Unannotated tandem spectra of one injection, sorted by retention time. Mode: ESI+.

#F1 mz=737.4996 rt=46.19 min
n	m/z (Th)	I(rel)
1	184.0728	1000
2	185.0766	210
3	565.5010	137
4	596.4740	122
5	118.0498	109
6	186.0771	55
7	737.4953	47

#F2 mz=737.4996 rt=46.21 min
n	m/z (Th)	I(rel)
1	596.5179	1000
2	552.5535	171
3	565.5445	129
4	184.0104	102
5	719.4076	75
6	620.5920	61
7	595.5573	42

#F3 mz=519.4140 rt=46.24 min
n	m/z (Th)	I(rel)
1	501.4618	1000
2	262.2151	642
3	500.5081	642
4	474.3669	494
5	502.6736	472
6	297.0231	432
7	414.9917	350
8	263.1468	330
9	281.0143	245
10	162.9864	217
11	459.7057	204
12	477.4385	129
13	456.2833	126
14	461.3276	105
15	483.3946	94
16	341.0462	90
17	504.1620	79
18	419.2200	76
19	417.3621	72
20	191.1208	69
21	443.2234	65
22	298.2536	64

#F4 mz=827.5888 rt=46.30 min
n	m/z (Th)	I(rel)
1	102.0550	1000
2	184.0730	146
3	279.2678	121
4	644.4710	98
5	146.9816	59
6	643.4701	48
7	121.1011	41

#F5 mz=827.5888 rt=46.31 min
n	m/z (Th)	I(rel)
1	583.5106	1000
2	542.2892	371
3	782.4918	321
4	324.2504	277
5	361.2312	171
6	768.5009	161
7	767.5200	143
8	496.2903	88
9	809.6453	77
10	827.5984	59

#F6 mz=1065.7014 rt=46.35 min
n	m/z (Th)	I(rel)
1	1047.8436	1000
2	521.5811	765
3	520.6207	502
4	522.5521	500
5	846.7499	482
6	264.2899	313
7	862.6600	248
8	845.6543	215
9	503.5514	180
10	1065.7135	159
11	684.6589	147
12	799.2643	115
13	683.5707	108
14	1005.8810	106
15	502.5475	105
16	682.6833	95
17	655.6542	94
18	858.4553	94
19	1007.6808	79
20	1019.6124	73
21	989.6169	73
22	723.6528	73

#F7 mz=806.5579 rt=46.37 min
n	m/z (Th)	I(rel)
1	183.9911	1000
2	184.9422	182
3	589.6266	124
4	422.2496	69
5	185.9482	56
6	665.6373	48

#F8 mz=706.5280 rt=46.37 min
n	m/z (Th)	I(rel)
1	184.0731	1000
2	185.0768	229
3	186.0775	104

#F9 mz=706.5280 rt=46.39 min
n	m/z (Th)	I(rel)
1	184.0085	1000
2	185.0076	280
3	185.9959	127

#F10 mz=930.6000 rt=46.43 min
n	m/z (Th)	I(rel)
1	625.6687	1000
2	872.6693	820
3	912.8246	439
4	768.5795	401
5	870.5842	261
6	913.6951	168
7	609.7562	147
8	767.6615	114
9	591.4764	92
10	801.7976	92
11	843.5109	89
12	885.6190	88
13	670.8250	87
14	837.5620	84
15	832.6211	83
16	777.7239	83
17	744.8826	79
18	674.4449	77
19	370.3723	76
20	348.2781	70
21	443.4196	70
22	855.5261	69

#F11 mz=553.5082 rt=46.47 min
n	m/z (Th)	I(rel)
1	553.5079	1000
2	239.1753	448
3	240.1653	419
4	241.1564	85
5	221.1642	60
6	123.0368	58
7	137.0378	49
8	222.1957	46
9	535.8444	39
10	151.0829	29
11	125.0525	28
12	124.0503	27
13	138.0253	27
14	165.1488	24
15	504.0438	22

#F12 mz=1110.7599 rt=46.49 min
n	m/z (Th)	I(rel)
1	1065.8641	1000
2	907.7068	369
3	1052.7584	310
4	1048.1620	259
5	653.6086	254
6	1044.7773	214
7	1092.9049	210
8	727.5502	183
9	730.4843	175
10	1110.7590	173
11	1080.7993	152
12	862.9907	152
13	627.6115	133
14	1050.9399	127
15	656.5352	126
16	779.3132	124
17	500.4707	118
18	754.7045	105
19	585.6152	97
20	1023.0605	96
21	921.4890	94
22	691.6184	94

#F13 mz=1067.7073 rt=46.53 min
n	m/z (Th)	I(rel)
1	1049.7977	1000
2	873.9532	137
3	1007.7570	133
4	921.7633	117
5	993.7806	102
6	927.6642	96
7	480.4523	90
8	1031.5194	89
9	467.3652	78
10	954.5812	77
11	768.7422	71
12	478.5575	68
13	799.4912	68
14	1032.8723	64
15	417.2386	61
16	487.5812	61
17	413.3909	60
18	924.0669	59
19	914.9187	50
20	788.6782	48
21	701.3430	48
22	584.5878	48

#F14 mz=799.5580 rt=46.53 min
n	m/z (Th)	I(rel)
1	184.0730	1000
2	193.0367	229
3	185.0767	112
4	124.9990	40

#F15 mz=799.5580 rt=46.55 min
n	m/z (Th)	I(rel)
1	614.5272	1000
2	781.5587	690
3	552.5363	512
4	627.5651	385
5	184.0207	241
6	740.6147	195
7	741.5677	134
8	613.5870	117
9	461.3675	101
10	628.4817	100
11	782.6621	92
12	600.6869	87
13	739.6818	79
14	607.5632	78
15	682.4282	67
16	658.4960	66
17	604.6571	62
18	551.7012	58
19	553.8186	56
20	463.3348	56
21	754.8145	55
22	736.6949	53

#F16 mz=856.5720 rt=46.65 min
n	m/z (Th)	I(rel)
1	183.9510	1000
2	671.5084	292
3	184.9180	266
4	185.9526	81
5	769.4813	66

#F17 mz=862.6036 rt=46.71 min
n	m/z (Th)	I(rel)
1	677.6327	1000
2	844.6520	949
3	804.6514	345
4	583.6711	332
5	651.6035	196
6	649.6437	179
7	520.6367	171
8	802.5544	167
9	655.6929	138
10	771.6458	101
11	799.9082	98
12	775.5527	91
13	538.5940	86
14	208.0171	80
15	781.7827	75
16	777.6885	74
17	583.0442	67
18	678.2677	63
19	679.4164	61
20	845.7925	61
21	739.5066	60
22	803.6101	56

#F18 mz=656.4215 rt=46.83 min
n	m/z (Th)	I(rel)
1	499.2391	1000
2	555.3014	666
3	611.3637	153
4	443.1759	49

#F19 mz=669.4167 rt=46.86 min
n	m/z (Th)	I(rel)
1	432.0364	1000
2	611.3396	910
3	624.3477	787
4	564.0206	721
5	606.6326	650
6	613.3572	546
7	651.5852	443
8	430.9794	442
9	194.9253	323
10	623.6318	307
11	474.0794	274
12	571.5695	218
13	522.2498	217
14	605.5114	174
15	473.1640	161
16	504.2202	152
17	609.8837	146
18	369.1898	141
19	533.9650	141
20	622.5505	141
21	546.6687	136
22	652.5530	132

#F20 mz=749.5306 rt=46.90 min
n	m/z (Th)	I(rel)
1	577.5660	1000
2	578.5540	895
3	183.9703	581
4	731.6165	334
5	576.5548	327
6	691.5613	216
7	690.6656	185
8	704.5419	171
9	184.9785	153
10	364.2742	151
11	732.5725	123
12	493.3881	117
13	686.6328	113
14	564.6660	108
15	651.5408	105
16	390.3560	105
17	388.3076	99
18	391.3245	97
19	566.9075	90
20	693.6024	81
21	719.4017	79
22	339.2950	72

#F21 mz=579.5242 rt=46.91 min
n	m/z (Th)	I(rel)
1	266.2385	1000
2	265.2451	774
3	239.2062	535
4	240.2043	501
5	267.2200	423
6	322.2823	300
7	505.5322	262
8	241.2606	229
9	323.3033	216
10	248.2557	211
11	321.2903	184
12	247.2381	164
13	504.5963	128
14	135.0699	127
15	137.0878	99
16	249.2252	97
17	149.1253	78
18	151.1307	71
19	136.1709	70
20	163.1620	67
21	164.1591	62
22	124.0182	60

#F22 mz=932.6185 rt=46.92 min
n	m/z (Th)	I(rel)
1	286.9899	1000
2	287.9923	127
3	341.3022	91
4	627.5366	90
5	439.6920	56
6	304.9975	56
7	255.8911	50
8	262.0518	47
9	716.2172	46
10	509.1786	42
11	460.4095	40

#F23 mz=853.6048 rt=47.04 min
n	m/z (Th)	I(rel)
1	609.6071	1000
2	808.5564	229
3	350.3134	199
4	542.3485	161
5	568.2036	121
6	361.3738	91
7	324.2934	89
8	387.4210	63
9	522.3433	54

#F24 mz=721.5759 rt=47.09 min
n	m/z (Th)	I(rel)
1	184.0178	1000
2	184.9860	274
3	703.6140	243
4	185.9530	103

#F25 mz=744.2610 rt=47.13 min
n	m/z (Th)	I(rel)
1	184.0730	1000
2	355.0691	194
3	341.0160	112
4	359.0274	107
5	285.0084	89
6	577.4897	86
7	237.0778	75
8	499.2183	71
9	219.2172	51
10	395.8181	51
11	222.9908	48
12	406.1969	46
13	560.9729	44
14	611.7706	43
15	399.7679	42
16	393.3944	42

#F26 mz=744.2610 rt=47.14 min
n	m/z (Th)	I(rel)
1	429.1384	1000
2	667.1669	386
3	445.1450	375
4	681.2590	277
5	355.1343	242
6	371.1391	237
7	651.0940	69
8	519.2885	58
9	281.0488	55
10	297.0688	52
11	341.0316	47

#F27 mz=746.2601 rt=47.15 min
n	m/z (Th)	I(rel)
1	431.0763	1000
2	575.5162	864
3	669.1746	676
4	683.1842	553
5	430.0912	455
6	447.1111	439
7	429.1399	391
8	357.0904	215
9	446.1609	208
10	184.0000	188
11	445.1281	178
12	371.1417	142
13	355.1404	133
14	728.6104	124
15	373.0302	123
16	356.0994	105
17	372.0749	99
18	297.0309	95
19	686.5928	78
20	667.9343	70
21	281.1298	69
22	653.1451	69

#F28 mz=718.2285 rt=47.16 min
n	m/z (Th)	I(rel)
1	669.1282	1000
2	431.1085	575
3	683.2390	531
4	447.1063	295
5	429.0850	268
6	430.0995	266
7	373.0889	171
8	446.1344	147
9	184.0002	124
10	445.1515	124
11	653.1158	116
12	371.1083	109
13	357.1776	106
14	355.1175	106
15	521.1627	66
16	667.6428	65
17	372.1407	55
18	682.3358	49
19	356.1598	47
20	281.0428	45

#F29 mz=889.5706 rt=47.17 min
n	m/z (Th)	I(rel)
1	629.5758	1000
2	628.6121	286
3	627.5952	184
4	630.3363	72
5	704.6714	71
6	871.7689	58

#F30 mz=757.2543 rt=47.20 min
n	m/z (Th)	I(rel)
1	184.0728	1000
2	185.0769	179
3	186.0775	131
4	577.4887	42

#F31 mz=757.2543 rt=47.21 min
n	m/z (Th)	I(rel)
1	184.0101	1000
2	185.0228	344
3	698.4973	272
4	186.0404	144
5	739.5435	92
6	738.7346	88
7	699.5299	75
8	441.2769	55
9	536.4006	49
10	694.2875	46
11	722.7157	44
12	585.6351	42
13	485.5467	42
14	612.5251	40

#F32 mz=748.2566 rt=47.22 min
n	m/z (Th)	I(rel)
1	431.0596	1000
2	671.2517	941
3	433.1096	881
4	685.1853	788
5	432.2017	649
6	184.0175	493
7	357.1384	363
8	373.1578	355
9	447.1455	347
10	448.1305	335
11	576.5986	335
12	577.6241	312
13	670.5923	311
14	430.2173	266
15	449.0387	266
16	730.5800	219
17	655.1021	210
18	429.1803	205
19	358.2128	184
20	729.6389	168
21	372.1092	167
22	375.1821	166

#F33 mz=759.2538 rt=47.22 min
n	m/z (Th)	I(rel)
1	184.0654	1000
2	504.2237	269
3	429.1429	154
4	503.1987	143
5	741.9491	139
6	281.1385	121
7	282.1002	109
8	714.0154	87
9	430.1846	74
10	700.5347	66
11	654.2452	65
12	594.2634	58
13	185.1501	49
14	634.6165	46
15	740.8075	45
16	715.1071	41

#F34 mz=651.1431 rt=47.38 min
n	m/z (Th)	I(rel)
1	341.2276	1000
2	594.3507	312
3	595.4199	225
4	267.2849	128
5	367.3435	124
6	633.6011	116
7	171.0550	105
8	185.0771	83
9	183.0584	74
10	221.0755	72
11	199.1862	68
12	143.1026	68
13	159.0464	62
14	293.1852	60
15	239.1543	59
16	145.0387	58
17	169.1089	56
18	201.1191	55
19	295.2603	55
20	593.2994	55
21	265.2630	53
22	223.1578	52

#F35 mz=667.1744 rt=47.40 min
n	m/z (Th)	I(rel)
1	622.3121	1000
2	510.1878	270
3	311.2925	180
4	184.0728	129
5	509.1829	79
6	587.6340	77
7	123.1167	73
8	347.9955	72
9	368.3321	69
10	433.6967	63
11	373.7920	62
12	257.9843	58
13	218.1368	54

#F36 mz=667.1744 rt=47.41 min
n	m/z (Th)	I(rel)
1	622.3525	1000
2	621.4108	145
3	649.4729	124
4	648.6038	59
5	603.6339	42

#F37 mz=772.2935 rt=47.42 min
n	m/z (Th)	I(rel)
1	195.0025	1000
2	184.0730	152
3	578.5210	108
4	577.5179	107
5	196.0057	48

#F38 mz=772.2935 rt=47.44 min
n	m/z (Th)	I(rel)
1	601.5277	1000
2	194.9153	284
3	599.5330	212
4	577.5281	161
5	600.5559	142
6	578.5518	83
7	602.1761	51

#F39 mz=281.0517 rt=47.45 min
n	m/z (Th)	I(rel)
1	263.2452	1000
2	221.0792	433
3	245.1429	291
4	239.0126	112
5	207.0197	110
6	235.2323	85
7	223.1505	76
8	264.2607	67
9	149.0788	65
10	123.1071	65
11	246.2108	56
12	205.1038	42
13	161.1142	42

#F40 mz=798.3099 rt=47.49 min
n	m/z (Th)	I(rel)
1	184.0730	1000
2	100.1121	317
3	195.0025	161
4	185.0768	85
5	124.9996	71

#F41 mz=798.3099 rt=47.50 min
n	m/z (Th)	I(rel)
1	580.5573	1000
2	578.5979	492
3	579.5946	452
4	613.6266	374
5	626.5459	302
6	603.6007	239
7	780.6353	216
8	581.6230	193
9	184.0048	159
10	779.5691	149
11	627.6423	106
12	625.6536	91
13	577.5579	83
14	195.0207	79
15	752.6093	60
16	429.1299	50
17	656.7100	42

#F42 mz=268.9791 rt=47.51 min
n	m/z (Th)	I(rel)
1	268.9781	1000
2	185.1322	17
3	171.1163	17
4	199.1470	13
5	95.0854	12
6	157.1013	12
7	131.0854	10
8	251.2002	9
9	135.1169	7
10	109.1012	7
11	201.1637	7
12	252.9648	7
13	213.1632	6
14	145.1010	6
15	187.1489	5

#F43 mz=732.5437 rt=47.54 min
n	m/z (Th)	I(rel)
1	183.9878	1000
2	184.9541	281
3	185.9736	106

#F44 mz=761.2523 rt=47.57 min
n	m/z (Th)	I(rel)
1	184.0884	1000
2	576.6322	484
3	743.7115	128
4	619.6932	113
5	505.2180	98
6	282.1265	97
7	702.6630	95
8	742.7654	94
9	726.0720	93
10	185.0948	73
11	237.0573	65
12	281.1296	63
13	506.2801	53
14	580.4874	48
15	503.2734	44
16	575.6246	44
17	445.3773	40

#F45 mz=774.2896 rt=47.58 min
n	m/z (Th)	I(rel)
1	603.5548	1000
2	602.5795	556
3	589.5459	393
4	184.0224	347
5	756.7117	170
6	601.6781	121
7	578.8232	115
8	392.3380	109
9	755.6635	107
10	579.6227	62
11	633.7280	60
12	729.7360	60
13	676.3328	60
14	549.7651	58
15	383.3708	58
16	505.1272	53
17	637.1414	49
18	195.1042	49
19	714.5011	45

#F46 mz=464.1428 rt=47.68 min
n	m/z (Th)	I(rel)
1	361.0262	1000
2	343.0152	661
3	149.0449	321
4	431.0870	242
5	359.0278	232
6	360.0288	159
7	342.0178	103
8	151.0414	87
9	184.0714	86
10	93.8561	59
11	91.0505	55
12	91.0124	50
13	421.2982	48
14	95.0318	48

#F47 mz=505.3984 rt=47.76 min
n	m/z (Th)	I(rel)
1	460.3614	1000
2	487.4528	863
3	281.1027	315
4	489.0793	250
5	488.4020	223
6	442.0596	214
7	497.1260	185
8	486.5504	179
9	445.5322	168
10	283.0667	167
11	417.2257	161
12	282.0534	155
13	447.1850	155
14	459.4172	143
15	431.3647	97
16	184.1419	95
17	346.1570	90
18	429.8383	79
19	260.1714	73
20	484.0133	69
21	490.1716	62
22	448.7933	61

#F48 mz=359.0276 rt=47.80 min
n	m/z (Th)	I(rel)
1	314.1421	1000
2	341.2891	537
3	313.2043	343
4	299.2321	232
5	296.2162	202
6	342.2262	170
7	317.2025	145
8	295.2215	125
9	298.1970	98
10	270.1401	93
11	153.1412	64
12	259.2447	61
13	318.2598	50
14	323.3567	47
15	244.2860	46
16	225.2015	45
17	301.3165	44
18	277.2231	43
19	271.0644	43
20	242.2241	43
21	261.2485	43
22	343.0930	40

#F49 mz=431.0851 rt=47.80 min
n	m/z (Th)	I(rel)
1	342.9558	1000
2	341.9968	298
3	340.9928	211

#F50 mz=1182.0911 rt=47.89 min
n	m/z (Th)	I(rel)
1	1165.0931	1000
2	701.0695	657
3	601.0929	510
4	673.0537	266
5	573.0930	198
6	1164.0374	86
7	1166.0704	47

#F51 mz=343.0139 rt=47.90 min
n	m/z (Th)	I(rel)
1	327.0205	1000
2	325.7249	549
3	327.9496	398
4	240.2129	289
5	298.1799	146
6	297.2127	121
7	286.2671	106
8	266.2409	82
9	123.0359	67
10	285.0712	66
11	269.2339	66
12	267.2354	66
13	324.2289	64
14	281.2788	63
15	307.3253	63
16	231.1282	54
17	268.2607	53
18	97.1358	52
19	227.2635	49
20	243.1044	48
21	329.3243	45

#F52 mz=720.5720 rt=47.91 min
n	m/z (Th)	I(rel)
1	183.9870	1000
2	702.5780	260
3	184.9928	162

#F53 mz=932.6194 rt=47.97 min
n	m/z (Th)	I(rel)
1	286.9899	1000
2	287.9935	149
3	627.5381	78
4	341.3033	63
5	304.9991	46

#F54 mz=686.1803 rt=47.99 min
n	m/z (Th)	I(rel)
1	355.0693	1000
2	285.0092	391
3	223.0632	259
4	299.0611	234
5	281.0508	212
6	184.0732	175
7	359.0251	173
8	361.0271	168
9	225.0429	163
10	221.0841	112
11	149.0448	110
12	357.0669	110
13	343.0156	107
14	360.0265	98
15	341.0209	93
16	266.9983	62
17	429.0844	60
18	342.0180	49
19	356.0671	48
20	167.0549	48
21	431.0844	46
22	287.0048	45

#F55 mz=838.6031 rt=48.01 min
n	m/z (Th)	I(rel)
1	653.6186	1000
2	697.5792	238
3	652.7153	145
4	651.6252	81
5	654.3501	47

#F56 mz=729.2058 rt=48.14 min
n	m/z (Th)	I(rel)
1	183.9808	1000
2	711.6543	111
3	185.0215	96

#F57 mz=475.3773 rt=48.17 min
n	m/z (Th)	I(rel)
1	289.0889	1000
2	141.0339	832
3	307.1378	656
4	303.1167	619
5	317.1761	568
6	99.1022	480
7	155.1148	432
8	335.3061	357
9	85.0907	337
10	321.1451	332
11	169.1743	309
12	113.0695	218
13	457.4963	205
14	419.3570	135
15	148.9661	98
16	412.3369	78
17	417.3431	52
18	166.9710	48
19	430.3141	42

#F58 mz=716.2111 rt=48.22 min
n	m/z (Th)	I(rel)
1	373.0661	1000
2	371.1009	621
3	357.0307	615
4	372.0463	611
5	184.0647	534
6	355.1667	418
7	429.1172	306
8	356.0722	294
9	667.2146	271
10	698.0736	190
11	681.2683	141
12	266.9392	115
13	698.7539	108
14	445.1618	105
15	671.1830	103
16	375.2090	101
17	547.6410	94
18	281.0554	92
19	374.1090	91
20	656.4926	70
21	268.9532	55
22	565.1337	54

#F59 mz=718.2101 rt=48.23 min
n	m/z (Th)	I(rel)
1	183.9980	1000
2	373.0962	333
3	669.1814	245
4	357.0295	243
5	431.2204	214
6	683.2291	165
7	375.1642	161
8	372.0349	141
9	356.0786	130
10	700.7249	127
11	429.0436	115
12	445.2026	104
13	359.1807	98
14	700.0826	97
15	374.1013	97
16	355.0654	96
17	358.1064	94
18	447.1672	92
19	371.1130	88
20	556.6343	80
21	184.8412	62

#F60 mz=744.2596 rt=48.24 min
n	m/z (Th)	I(rel)
1	429.0559	1000
2	445.1693	437
3	667.1074	358
4	681.2205	311
5	355.0818	260
6	371.0824	246
7	183.9840	215
8	684.5507	130
9	603.6665	118
10	726.4951	109
11	651.0215	97
12	483.4532	94
13	297.0103	85
14	620.5548	80
15	725.6437	79
16	619.6056	73
17	686.6572	62
18	519.1931	55
19	281.0828	44
20	385.2725	44
21	685.5099	41
22	360.1976	41

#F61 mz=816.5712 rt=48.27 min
n	m/z (Th)	I(rel)
1	631.6044	1000
2	647.5524	337
3	184.0407	223
4	629.7147	141
5	798.7882	140
6	630.6116	103
7	758.7421	100
8	757.6028	81
9	675.7437	55
10	799.8185	43
11	599.6023	42
12	756.5790	40

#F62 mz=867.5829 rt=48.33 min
n	m/z (Th)	I(rel)
1	604.5919	1000
2	682.6942	537
3	804.3689	367
4	849.8242	271
5	603.7272	266
6	565.2303	218
7	566.3405	117
8	681.7056	103
9	803.3467	92
10	726.6191	86
11	623.6342	83
12	607.6147	83
13	356.0809	81
14	793.6395	75
15	766.6046	74
16	184.1088	70
17	807.9194	63
18	791.8667	63
19	729.1486	60
20	805.2916	59
21	757.5935	57
22	809.3463	56

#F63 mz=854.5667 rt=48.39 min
n	m/z (Th)	I(rel)
1	184.0034	1000
2	795.5631	335
3	836.7350	104
4	669.5127	92
5	794.4945	91

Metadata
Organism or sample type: Mus musculus
Instrument: LTQ Orbitrap Velos Pro
Study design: Lipidomics of mouse lung after infection with wild-type or mutant H7N9 influenza virus, compared with mock inoculation. Lungs were collected at 1, 2, 4 and 7 days after infection with about 5 biological replicates per group.
Preparation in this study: Lung homogenized in ammonium bicarbonate; MPLEx chloroform/methanol extraction, lipid (organic) phase analysed by LC-MS/MS on LTQ Orbitrap Velos Pro, positive mode.
This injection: method: lipidomics LC-MS/MS positive mode, LTQ Orbitrap Velos Pro; material: lung; time: 7 days
Study: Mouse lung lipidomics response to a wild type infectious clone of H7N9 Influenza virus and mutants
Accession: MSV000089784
